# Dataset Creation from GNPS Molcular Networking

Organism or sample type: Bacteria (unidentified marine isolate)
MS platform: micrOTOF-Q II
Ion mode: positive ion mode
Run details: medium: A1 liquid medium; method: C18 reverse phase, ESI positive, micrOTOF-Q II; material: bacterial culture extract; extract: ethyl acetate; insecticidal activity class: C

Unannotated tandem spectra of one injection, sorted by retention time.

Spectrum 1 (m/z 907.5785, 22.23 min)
m/e	INTENSITY
522.4013	1000
455.3109	953
449.2515	538
644.1551	472
454.3074	453
575.3218	434
267.1177	396
529.3758	396
313.2361	387
509.2909	387
502.3415	377
505.0589	377
767.0602	377
839.4602	377

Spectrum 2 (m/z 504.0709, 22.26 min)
m/e	INTENSITY
504.0698	1000
287.0139	177
307.0513	123
335.0214	48
355.0723	43
412.0733	43
289.0145	40
308.0511	30
288.0094	28
379.0910	27
279.0592	26
456.0769	26
265.0952	23
458.0621	22

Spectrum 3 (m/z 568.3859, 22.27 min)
m/e	INTENSITY
371.2237	1000
415.2636	886
283.1726	763
503.3091	661
459.2748	627
564.3439	602
432.2870	598
547.3175	593
327.2143	538
552.2966	445
476.2917	424
317.2488	415
131.0617	403
561.3234	398

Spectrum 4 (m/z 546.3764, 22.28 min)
m/e	INTENSITY
371.2188	1000
133.0937	799
532.2337	799
503.3061	715
415.2437	692
414.3482	575
283.1736	503
459.2775	452
415.3472	408
544.3625	408
513.3873	402
305.1638	363
385.1805	363
531.3336	352

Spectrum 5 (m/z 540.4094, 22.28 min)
m/e	INTENSITY
538.3434	1000
107.0832	409
292.0564	340
540.4136	248
448.3105	195
523.3787	195
524.1944	178
154.1054	175
509.2386	168
292.2325	165
521.3560	162
276.1579	158
295.1328	158
346.1235	158

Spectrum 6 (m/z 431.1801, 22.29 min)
m/e	INTENSITY
431.1827	1000
429.3007	379
295.1186	230
109.0944	191
389.2755	170
279.1018	146
294.1373	146
395.1908	137
95.0784	135
291.1237	135
121.0969	116
105.0656	114
284.8845	109
251.0810	107

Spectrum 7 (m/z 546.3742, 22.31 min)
m/e	INTENSITY
371.2278	1000
459.2775	950
503.3051	714
415.2534	637
544.3499	533
283.1838	514
309.1909	467
133.0845	456
414.3661	452
393.1961	428
328.2027	382
413.3619	359
353.2114	332
273.2353	324

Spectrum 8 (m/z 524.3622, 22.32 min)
m/e	INTENSITY
522.3640	1000
377.0617	193
415.2533	190
283.1731	112
103.0503	106
459.2614	103
473.3267	97
299.2550	92
288.0772	88
371.2283	85
289.1015	82
300.1968	82
455.3210	76
95.0772	73

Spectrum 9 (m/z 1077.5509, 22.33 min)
m/e	INTENSITY
1077.5516	1000
468.2817	820
442.2748	477
1013.5526	290
469.2845	252
428.2494	205
112.0243	199
408.2118	198
553.3120	193
407.2843	187
429.2461	168
411.2386	161
454.2684	144
507.2915	139

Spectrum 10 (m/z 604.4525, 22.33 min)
m/e	INTENSITY
604.4526	1000
587.3912	241
602.3813	201
455.2762	192
353.2217	185
586.2628	168
270.0346	150
141.0749	145
309.2261	145
444.2657	143
349.2397	140
261.0798	135
359.1881	135
575.0759	133

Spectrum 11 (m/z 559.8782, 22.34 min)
m/e	INTENSITY
327.2747	1000
313.1994	963
354.2199	915
131.0761	878
489.2703	866
335.2950	805
283.1615	756
424.3304	719
157.0577	707
425.2221	707
461.2819	695
446.2284	683
387.2695	659
465.3156	659

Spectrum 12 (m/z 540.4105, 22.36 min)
m/e	INTENSITY
538.3217	1000
523.3817	446
292.0503	434
309.2295	356
283.1782	258
525.3869	198
99.0787	195
479.1472	185
115.0738	178
157.1259	155
478.1401	153
524.3605	153
131.0787	145
417.1271	145

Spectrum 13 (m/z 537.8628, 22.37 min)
m/e	INTENSITY
523.3844	1000
279.1937	693
117.0897	598
331.2360	406
524.3893	392
291.2146	339
273.2043	332
495.3289	311
115.0742	308
323.2027	287
504.3330	280
101.0577	262
367.2548	245
280.1933	231

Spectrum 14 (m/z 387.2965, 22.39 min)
m/e	INTENSITY
387.2956	1000
324.3218	334
385.3066	132
105.0646	126
368.3118	103
281.0586	94
385.4114	88
369.3645	81
342.4177	79
353.2423	79
256.1569	75
311.1613	73
102.0865	72
370.3388	72

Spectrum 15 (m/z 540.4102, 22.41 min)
m/e	INTENSITY
523.3746	1000
540.4141	788
538.3287	578
524.3829	397
115.0745	387
157.1213	355
525.3821	248
117.0892	246
331.2348	207
291.2201	200
101.0914	184
349.2567	178
309.2229	171
507.3289	155

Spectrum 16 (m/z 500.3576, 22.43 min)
m/e	INTENSITY
356.2795	1000
482.3592	612
273.1438	514
472.3738	491
500.3508	351
357.2815	290
327.2163	271
272.1666	205
355.3022	187
483.3418	181
373.3107	174
465.3275	167
283.1750	165
371.2303	165

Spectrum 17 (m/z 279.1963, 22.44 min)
m/e	INTENSITY
95.0818	1000
144.0734	882
53.9935	695
130.0785	611
107.1005	594
137.0919	594
156.1044	577
277.1564	509
104.9899	475
91.0609	356
157.0360	339
112.1061	220
276.9074	186
96.0701	169

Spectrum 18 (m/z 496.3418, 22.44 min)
m/e	INTENSITY
496.3360	1000
130.0358	295
273.1477	114
279.2391	81
494.2623	75
281.2135	72
357.1924	71
114.0324	70
405.2571	65
481.4288	64
98.9875	62
338.0959	62
384.2782	61
452.3308	61

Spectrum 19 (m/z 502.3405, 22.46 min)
m/e	INTENSITY
356.2713	1000
327.1998	806
290.1717	788
415.2584	781
283.1815	470
333.2035	417
482.3767	357
357.2794	353
126.0895	311
473.2551	311
95.0825	304
502.3391	300
131.0590	297
322.2271	297

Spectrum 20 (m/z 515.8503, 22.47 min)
m/e	INTENSITY
513.3098	1000
514.3082	500
386.1554	469
500.3623	438
279.1932	266
387.1745	266
514.1813	250
482.3738	242
133.0883	234
309.1106	234
310.1107	230
320.2070	230
444.3338	223
479.2598	219

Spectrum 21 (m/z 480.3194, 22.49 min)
m/e	INTENSITY
339.2848	1000
478.3634	227
283.1714	209
107.0845	170
111.0749	157
119.0791	151
265.1609	145
279.1817	129
359.2426	129
311.2504	127
317.1970	125
291.2206	121
432.2418	121
103.0475	117

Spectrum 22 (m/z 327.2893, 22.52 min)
m/e	INTENSITY
327.2893	1000
266.1269	691
141.0554	421
309.2326	397
124.1136	389
293.2309	373
146.0683	357
311.2609	341
267.1378	317
291.2052	317
295.3055	309
105.0620	294
116.0582	286
299.1234	286

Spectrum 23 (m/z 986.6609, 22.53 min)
m/e	INTENSITY
986.6479	1000
522.3668	435
291.2215	266
830.0823	266
795.7863	252
472.0859	248
512.2736	248
293.2122	238
357.1902	229
540.2789	224
787.4358	224
912.7816	224
367.2591	220
466.6882	220

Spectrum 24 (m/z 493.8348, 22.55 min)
m/e	INTENSITY
130.0417	1000
448.2463	968
91.0499	575
147.0889	505
373.1784	479
371.2130	414
105.0736	371
455.3402	371
433.1872	323
425.2749	290
134.0869	285
439.3007	269
267.1943	258
116.9732	247

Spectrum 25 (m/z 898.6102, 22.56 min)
m/e	INTENSITY
496.1956	1000
404.1668	750
364.1168	662
516.2252	662
542.1953	632
468.3260	603
495.4378	588
483.2789	574
657.3181	574
274.2238	559
437.2699	559
512.2544	544
628.3386	544
396.3262	529

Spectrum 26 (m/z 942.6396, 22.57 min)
m/e	INTENSITY
295.1182	1000
381.1516	867
654.2850	684
497.2823	571
285.6956	541
558.2775	531
891.7264	531
928.5930	531
105.0316	521
312.0981	500
893.1946	500
606.2771	490
110.0556	459
541.1052	439

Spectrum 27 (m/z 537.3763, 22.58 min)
m/e	INTENSITY
523.3793	1000
99.0752	360
115.0732	342
157.1222	266
367.2618	230
273.2015	195
117.0935	168
331.2398	136
451.2663	126
309.2213	124
175.1302	123
535.3150	121
291.2192	120
105.0698	119

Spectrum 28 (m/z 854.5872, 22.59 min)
m/e	INTENSITY
838.5564	1000
497.2854	840
840.5934	827
538.4039	787
542.1513	773
330.2158	747
425.2507	720
126.0478	667
629.2449	667
677.1484	653
340.1479	600
809.2107	600
389.1305	573
775.4819	573

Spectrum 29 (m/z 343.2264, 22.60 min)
m/e	INTENSITY
327.0779	1000
328.0786	231
343.2235	77

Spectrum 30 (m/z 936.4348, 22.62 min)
m/e	INTENSITY
408.2326	1000
874.4443	970
873.4435	940
327.1560	930
301.1700	870
340.2117	640
537.3223	610
398.2213	600
111.0882	550
899.4196	540
392.1328	520
677.4061	490
110.1004	480
394.1566	480

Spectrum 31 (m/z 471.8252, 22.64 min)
m/e	INTENSITY
348.2472	1000
328.2874	744
133.0809	584
355.1046	397
469.2756	260
105.0774	256
349.2640	247
311.0883	242
327.3684	233
398.3008	228
458.2777	228
131.1086	224
169.1691	219
319.1440	219

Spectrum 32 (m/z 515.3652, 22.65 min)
m/e	INTENSITY
513.3076	1000
133.0867	618
307.2364	443
309.1822	415
497.2597	415
265.1866	361
129.0784	355
439.0344	350
353.2273	344
431.3810	344
429.3343	317
513.1601	301
319.2895	290
393.2357	290

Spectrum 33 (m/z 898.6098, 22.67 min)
m/e	INTENSITY
883.6080	1000
882.5920	701
469.2885	667
622.3071	644
279.1927	598
270.0531	575
654.2315	563
85.0180	552
666.1797	552
515.1301	529
635.9446	517
429.2472	506
430.3796	506
298.1315	494

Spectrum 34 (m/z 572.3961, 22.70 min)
m/e	INTENSITY
570.4616	1000
288.1115	970
570.3489	868
569.2795	798
291.2563	768
555.4217	747
351.2588	717
285.9422	616
547.3135	606
115.0777	596
317.2159	596
112.1321	545
311.1582	545
105.0830	535

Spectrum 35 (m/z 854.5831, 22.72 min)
m/e	INTENSITY
838.5508	1000
133.0814	879
839.5832	603
854.5875	553
309.2065	376
307.1608	362
324.1781	354
603.3245	333
355.2712	319
511.1159	319
557.4037	312
440.4280	305
468.2581	305
310.2198	298

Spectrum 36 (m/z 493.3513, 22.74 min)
m/e	INTENSITY
130.0380	1000
133.0830	427
93.0637	306
299.1253	290
491.2511	266
105.0652	261
107.0829	210
353.2092	210
309.1898	207
305.1655	202
265.1587	172
459.2875	167
421.3401	159
368.2225	156

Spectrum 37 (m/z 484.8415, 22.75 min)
m/e	INTENSITY
287.1949	1000
467.2956	987
330.1269	744
280.0964	730
173.1883	703
380.2152	703
289.1674	689
367.9850	689
386.0935	662
482.3166	662
452.3796	622
313.1353	608
303.2832	581
334.1946	581

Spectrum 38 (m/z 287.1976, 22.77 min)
m/e	INTENSITY
287.1980	1000
285.3282	148
271.1596	112
139.1105	86
270.1884	69
269.1981	43
272.1800	30
133.8398	19
233.1447	19
285.1692	19

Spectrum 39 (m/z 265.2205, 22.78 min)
m/e	INTENSITY
98.9797	1000
109.0961	562
105.0654	457
121.0960	300
95.0849	277
107.0902	238
91.0493	236
93.0653	171
120.0897	141
119.0820	134
111.1045	121
103.0513	110
133.1090	84
113.1044	81

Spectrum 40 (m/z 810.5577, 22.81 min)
m/e	INTENSITY
810.5516	1000
794.5259	320
793.5159	121
133.0914	95
514.2324	92
429.2472	67
529.3539	65
433.3699	62
793.3314	59
559.4142	55
260.0864	52
475.2826	52
795.5201	51
370.1438	49

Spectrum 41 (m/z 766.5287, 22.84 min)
m/e	INTENSITY
766.5328	1000
749.5031	394
750.4856	200
764.4855	164
599.4149	97
318.0832	82
353.2081	72
398.2455	70
751.3898	66
523.3349	63
405.3146	62
517.2682	62
746.6223	61
751.5140	57

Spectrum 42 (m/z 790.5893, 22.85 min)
m/e	INTENSITY
774.5519	1000
775.5574	562
291.2194	517
349.2666	418
773.5677	398
387.1955	378
445.1855	353
292.2140	323
763.9205	318
497.4026	309
335.2125	304
694.4633	279
449.2701	264
101.0480	254

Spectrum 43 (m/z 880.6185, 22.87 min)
m/e	INTENSITY
365.1893	1000
705.3392	842
447.2596	829
865.6241	776
427.2217	724
279.2448	697
439.3571	631
486.2821	592
117.1121	579
105.0277	553
443.1715	540
401.2373	526
507.3058	526
532.2315	526

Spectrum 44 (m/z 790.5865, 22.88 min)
m/e	INTENSITY
790.5815	1000
774.5698	180
349.2533	117
407.2898	117
775.5318	90
773.5671	76
374.1895	71
371.2245	61
466.3460	56
775.2412	56
597.3038	55
133.0766	54
440.2921	52
402.2296	50

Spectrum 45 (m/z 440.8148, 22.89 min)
m/e	INTENSITY
438.2312	1000
425.3142	542
411.2183	500
167.0647	494
275.2289	396
105.0284	354
270.1972	342
278.1287	335
324.0718	323
337.1397	317
389.2645	317
99.0362	311
116.9180	299
125.0220	293

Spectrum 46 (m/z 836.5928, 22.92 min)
m/e	INTENSITY
836.5949	1000
820.5698	182
819.5612	163
822.5657	87
441.2661	77
134.0906	76
600.4388	75
363.1560	67
364.2758	67
821.5529	63
539.3168	61
811.9834	60
287.0905	54
381.1723	54

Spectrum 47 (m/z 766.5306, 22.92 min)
m/e	INTENSITY
766.5312	1000
749.4962	311
750.5035	206
309.1864	100
599.4073	88
131.0665	64
485.3656	60
600.4092	57
353.2092	54
751.5149	52
337.2367	47
367.2511	46
643.4496	46
495.2849	45

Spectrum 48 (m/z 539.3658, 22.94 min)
m/e	INTENSITY
537.2915	1000
457.3496	767
485.3213	384
292.0489	374
303.2106	320
93.0632	315
107.0833	315
278.2393	311
367.2800	296
277.2278	291
304.2155	291
141.0590	286
365.3530	286
321.2400	272

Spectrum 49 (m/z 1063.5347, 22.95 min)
m/e	INTENSITY
454.2671	1000
440.2443	449
428.2465	371
1000.5278	310
414.2427	278
455.2747	256
429.2512	226
397.2113	206
583.2538	167
111.0973	160
110.0911	148
498.2426	140
408.2491	120
999.5128	116

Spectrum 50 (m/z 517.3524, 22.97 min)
m/e	INTENSITY
277.2130	1000
270.0681	750
288.0827	499
330.1273	232
342.2010	205
309.1734	202
344.0892	184
321.2387	179
305.2016	172
397.2816	170
515.3458	170
403.1722	168
166.0716	147
347.1591	145

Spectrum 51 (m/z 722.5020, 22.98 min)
m/e	INTENSITY
722.5029	1000
705.4690	429
706.4791	289
383.3355	279
591.4500	153
337.2353	152
511.3523	137
105.0745	130
592.4314	123
133.0914	122
379.2751	119
720.4731	119
599.4120	114
524.2899	96

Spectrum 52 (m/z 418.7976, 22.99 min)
m/e	INTENSITY
302.1064	1000
295.2227	365
109.1094	251
381.3360	248
288.1119	238
402.3470	199
341.1333	192
274.1311	182
280.1722	179
417.2667	179
403.3343	169
387.2060	166
258.1064	156
315.0594	150

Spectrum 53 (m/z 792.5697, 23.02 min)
m/e	INTENSITY
792.5670	1000
775.5370	194
776.5331	158
777.4929	35
635.3851	24
416.2536	22
285.0883	20
133.0845	19
486.3058	18
329.2003	17
317.2605	17
154.0805	16
307.2588	16
534.2794	16

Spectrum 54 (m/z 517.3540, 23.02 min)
m/e	INTENSITY
277.2148	1000
288.0823	501
270.0729	318
299.1889	265
119.0481	250
446.1842	236
330.1225	193
107.0982	188
365.2594	181
515.4033	181
486.3023	164
515.3105	157
303.2259	154
309.2024	149

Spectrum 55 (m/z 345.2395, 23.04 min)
m/e	INTENSITY
345.2363	1000
284.1949	419
281.2014	324
329.2368	281
95.0667	229
299.0727	225
121.0952	217
311.1959	202
119.0566	198
116.0672	190
130.0579	190
294.2355	190
285.0297	186
330.1479	178

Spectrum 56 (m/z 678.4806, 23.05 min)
m/e	INTENSITY
678.4819	1000
661.4326	379
133.0784	361
676.5253	332
105.0672	246
423.3090	213
544.3353	213
658.5515	207
312.1147	189
529.3678	164
675.3779	162
644.4044	160
662.4498	158
424.3129	150

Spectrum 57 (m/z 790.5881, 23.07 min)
m/e	INTENSITY
790.5854	1000
775.5388	166
291.2108	136
774.5582	114
773.5573	95
477.2397	82
783.9759	78
776.5479	77
292.2112	61
349.2582	58
646.4648	53
478.2405	49
647.4470	42
332.1609	39

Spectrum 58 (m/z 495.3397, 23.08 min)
m/e	INTENSITY
277.2140	1000
130.0412	631
353.2259	367
121.0622	270
91.0499	222
103.0508	183
105.0645	165
321.2411	165
459.2764	165
271.1412	135
310.2007	133
133.0978	130
109.1023	126
387.0785	124

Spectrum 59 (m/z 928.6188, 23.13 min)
m/e	INTENSITY
468.3015	1000
354.2123	399
277.2958	392
331.2138	351
279.2153	344
474.2704	338
379.1554	331
107.0892	324
449.2265	304
471.2215	304
693.3255	304
104.0933	297
196.9002	291
512.3634	291

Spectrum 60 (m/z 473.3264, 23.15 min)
m/e	INTENSITY
277.2175	1000
133.0843	872
471.3311	493
91.0504	473
459.2720	350
121.0649	304
119.0848	259
309.1936	239
457.3235	237
397.2539	232
109.0993	208
122.0657	205
337.2441	200
271.1394	184
